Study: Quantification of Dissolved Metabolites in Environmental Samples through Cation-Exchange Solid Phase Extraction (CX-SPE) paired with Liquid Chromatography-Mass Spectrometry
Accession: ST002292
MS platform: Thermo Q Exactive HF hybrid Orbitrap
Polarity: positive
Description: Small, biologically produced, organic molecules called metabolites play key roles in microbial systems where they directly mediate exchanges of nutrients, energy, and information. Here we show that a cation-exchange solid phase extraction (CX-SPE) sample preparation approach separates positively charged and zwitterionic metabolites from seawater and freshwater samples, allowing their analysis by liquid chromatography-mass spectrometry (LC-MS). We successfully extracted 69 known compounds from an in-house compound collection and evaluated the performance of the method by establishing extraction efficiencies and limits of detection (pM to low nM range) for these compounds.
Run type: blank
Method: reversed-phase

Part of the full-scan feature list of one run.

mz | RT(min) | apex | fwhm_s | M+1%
156.077 | 0.69 | 3.5e5 | 2 | -
374.893 | 0.69 | 3.4e5 | 1 | -
279.926 | 0.69 | 3.2e5 | 1 | -
546.098 | 0.69 | 3.2e5 | 2 | -
353.920 | 0.69 | 3.1e5 | 1 | -
449.881 | 0.69 | 3.0e5 | 1 | -
438.898 | 0.69 | 2.8e5 | 1 | -
504.831 | 0.69 | 2.8e5 | 1 | -
379.150 | 0.69 | 2.5e5 | 3 | -
363.897 | 0.69 | 2.5e5 | 1 | -
268.943 | 0.69 | 2.5e5 | 2 | -
631.075 | 0.69 | 2.3e5 | 1 | -
136.062 | 0.69 | 2.3e5 | 3 | -
513.922 | 0.69 | 2.1e5 | 1 | -
457.833 | 0.69 | 2.0e5 | 1 | -
120.066 | 0.69 | 1.9e5 | 1 | -
711.039 | 0.69 | 1.8e5 | 2 | -
372.855 | 0.69 | 1.8e5 | 1 | -
589.808 | 0.69 | 1.7e5 | 1 | -
563.075 | 0.69 | 1.7e5 | 1 | -
478.097 | 0.69 | 1.6e5 | 1 | -
605.060 | 0.69 | 1.6e5 | 1 | -
542.811 | 0.69 | 1.6e5 | 2 | -
716.053 | 0.69 | 1.4e5 | 1 | -
241.932 | 0.69 | 1.4e5 | 2 | -
109.971 | 0.69 | 1.4e5 | 1 | -
110.072 | 0.69 | 1.3e5 | 2 | -
414.841 | 0.69 | 1.3e5 | 1 | -
379.830 | 0.69 | 1.2e5 | 1 | -
549.105 | 0.69 | 1.1e5 | 1 | -
375.139 | 0.69 | 1.0e5 | 3 | -
105.066 | 0.69 | 8.5e4 | 2 | -
159.076 | 0.70 | 2.5e5 | 2 | -
103.051 | 0.70 | 2.2e5 | 2 | -
134.081 | 0.70 | 2.1e5 | 2 | -
289.915 | 0.70 | 2.0e5 | 2 | -
626.061 | 0.70 | 2.0e5 | 2 | -
400.222 | 0.70 | 1.7e5 | 2 | -
147.076 | 0.70 | 1.6e5 | 3 | -
252.144 | 0.70 | 1.4e5 | 2 | -
450.083 | 0.70 | 1.2e5 | 1 | -
303.884 | 0.70 | 3.0e5 | 3 | -
268.981 | 0.70 | 2.8e5 | 3 | -
541.084 | 0.70 | 2.6e5 | 3 | -
360.969 | 0.70 | 1.9e5 | 2 | -
203.971 | 0.70 | 1.5e5 | 1 | -
275.889 | 0.70 | 1.4e5 | 1 | -
351.927 | 0.70 | 9.2e4 | 2 | -
199.054 | 0.70 | 6.5e4 | 11 | -
123.081 | 0.70 | 6.4e4 | 5 | -
160.108 | 0.71 | 3.9e5 | 2 | -
202.107 | 0.71 | 2.7e5 | 2 | -
133.061 | 0.71 | 1.8e5 | 2 | -
360.150 | 0.71 | 1.6e5 | 3 | -
90.092 | 0.71 | 9.6e4 | 3 | -
120.102 | 0.71 | 7.5e4 | 1 | -
497.095 | 0.71 | 7.3e4 | 3 | -
110.522 | 0.71 | 6.3e4 | 2 | -
178.107 | 0.71 | 3.2e5 | 3 | -
129.066 | 0.71 | 2.3e5 | 2 | -
160.097 | 0.71 | 2.2e5 | 2 | -
146.081 | 0.71 | 1.5e5 | 2 | -
132.077 | 0.71 | 1.5e5 | 2 | -
162.076 | 0.71 | 1.3e5 | 6 | -
236.149 | 0.71 | 1.2e5 | 2 | -
117.103 | 0.71 | 9.5e4 | 8 | -
95.025 | 0.71 | 9.3e4 | 6 | -
137.060 | 0.71 | 8.9e4 | 15 | -
153.127 | 0.71 | 7.9e4 | 8 | -
151.070 | 0.71 | 6.8e4 | 2 | -
119.045 | 0.72 | 3.2e5 | 4 | -
375.038 | 0.72 | 2.4e5 | 2 | -
164.080 | 0.72 | 2.2e5 | 2 | -
238.085 | 0.72 | 2.0e5 | 6 | -
127.087 | 0.72 | 1.7e5 | 2 | -
125.096 | 0.72 | 1.6e5 | 7 | -
374.195 | 0.72 | 1.4e5 | 3 | -
187.996 | 0.72 | 1.2e5 | 6 | -
98.084 | 0.72 | 1.2e5 | 2 | -
97.077 | 0.72 | 1.1e5 | 3 | -
104.107 | 0.72 | 1.1e5 | 2 | -
397.020 | 0.72 | 9.5e4 | 2 | -
170.081 | 0.72 | 8.2e4 | 6 | -
155.107 | 0.72 | 8.1e4 | 13 | -
179.012 | 0.72 | 7.7e4 | 3 | -
156.113 | 0.72 | 7.6e4 | 2 | -
289.970 | 0.72 | 6.5e4 | 2 | -
139.050 | 0.72 | 6.1e4 | 1 | -
361.953 | 0.72 | 5.8e4 | 1 | -
270.922 | 0.72 | 5.7e4 | 2 | -
172.108 | 0.72 | 5.6e4 | 2 | -
355.900 | 0.72 | 5.4e4 | 2 | -
185.944 | 0.72 | 2.7e5 | 2 | -
232.027 | 0.72 | 2.5e5 | 4 | -
276.975 | 0.72 | 2.1e5 | 2 | -
151.112 | 0.72 | 1.5e5 | 14 | -
129.091 | 0.72 | 1.3e5 | 7 | -
176.959 | 0.72 | 1.3e5 | 4 | -
119.086 | 0.72 | 1.3e5 | 7 | -
214.017 | 0.72 | 9.4e4 | 3 | -
